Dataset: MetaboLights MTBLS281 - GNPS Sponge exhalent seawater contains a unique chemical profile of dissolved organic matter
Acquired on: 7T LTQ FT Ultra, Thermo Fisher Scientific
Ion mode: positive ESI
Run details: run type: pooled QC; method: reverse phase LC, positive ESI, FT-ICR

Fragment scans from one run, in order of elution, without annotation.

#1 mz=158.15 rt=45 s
56.9042	84
88.0403	61
98.0145	66
98.9374	27
100.0510	44
101.9624	879
112.0125	90
113.1144	35
113.8837	50
115.0332	37
115.8991	145
116.8469	999
122.1315	36
126.0030	37
129.9603	30
130.9362	35
139.9032	311
140.9729	98

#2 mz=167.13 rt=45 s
85.0636	36
107.0569	38
108.8724	37
110.9385	999
121.0106	75
122.9990	32
124.0402	33
125.0091	227
125.8738	552
138.9991	76
140.0009	217
148.9827	400
150.0137	197

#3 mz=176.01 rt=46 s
89.1080	53
94.0370	82
104.0583	39
106.9057	40
118.0310	354
122.0741	34
129.8658	177
130.9310	260
131.8688	34
132.9389	136
133.9493	206
134.9565	151
148.1146	610
149.1182	65
155.1609	48
157.9122	999
159.0349	368
161.1791	31

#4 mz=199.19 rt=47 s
70.9879	53
80.9578	105
82.9412	108
84.9723	48
94.9190	75
96.9947	118
101.0227	47
107.0753	82
111.0522	80
128.9938	53
140.0050	53
152.8706	107
156.9992	85
157.8500	624
163.1366	513
167.1792	72
180.9924	999
182.0064	117

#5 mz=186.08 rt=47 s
71.0168	53
87.9429	117
102.0377	24
116.0723	27
125.9530	235
127.0984	31
130.0527	23
140.0646	66
141.9795	100
143.9004	208
144.9182	59
150.0514	57
158.1838	106
159.0947	25
167.9715	999
169.0944	140
170.9739	27

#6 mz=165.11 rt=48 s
73.0141	185
83.0900	82
95.0935	105
96.8734	51
103.0782	49
106.0264	32
109.0083	48
112.1267	40
120.9593	30
122.0731	108
123.0276	361
124.0281	489
136.1427	67
137.1254	502
137.9719	349
142.0773	30
146.9003	999
148.0518	808

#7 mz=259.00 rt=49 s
88.0967	28
119.8972	28
149.1445	28
171.0460	37
185.1144	50
198.0586	32
200.0557	40
203.1775	30
213.1742	91
213.8026	41
215.9967	29
216.9586	85
217.8851	999
231.0559	62
234.7849	46
240.2297	59
241.0635	275
243.9111	54

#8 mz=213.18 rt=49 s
80.9323	46
88.0142	54
97.0111	29
107.1301	26
113.1391	39
121.1021	63
122.9908	22
124.8807	44
127.1166	22
149.1805	45
152.9285	33
167.0157	109
169.1015	56
171.9940	32
177.0644	305
183.2159	32
185.1119	48
195.0455	999

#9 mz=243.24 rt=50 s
136.9591	28
158.9931	46
169.0961	27
187.0324	21
197.2479	32
198.0863	999
199.2300	35
201.0184	22
202.0773	81
215.2642	43
224.9931	143

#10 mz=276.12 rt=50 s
96.9682	259
108.9453	123
144.9512	146
148.0798	156
180.2249	314
187.1239	146
193.1219	150
194.0272	105
215.1908	103
217.9888	197
230.1626	684
230.8933	391
234.1822	500
234.8606	965
240.1919	115
248.1529	657
257.9675	999
259.1597	487

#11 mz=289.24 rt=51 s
144.9744	304
150.0047	87
191.0604	156
203.2474	80
205.0681	102
216.1310	73
225.0880	75
226.1239	106
227.0624	242
228.8509	136
231.0446	328
243.1614	201
246.2735	212
247.9316	883
253.0870	370
261.3051	198
262.0267	210
271.0256	999

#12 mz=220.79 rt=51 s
90.0747	51
125.0468	51
135.9683	88
149.9791	58
153.0807	124
161.1154	63
163.8121	62
174.0336	86
175.0328	176
177.1117	96
178.1273	126
178.9786	313
179.9813	77
192.9294	132
202.0499	270
203.0781	999
204.0918	65
205.1099	50
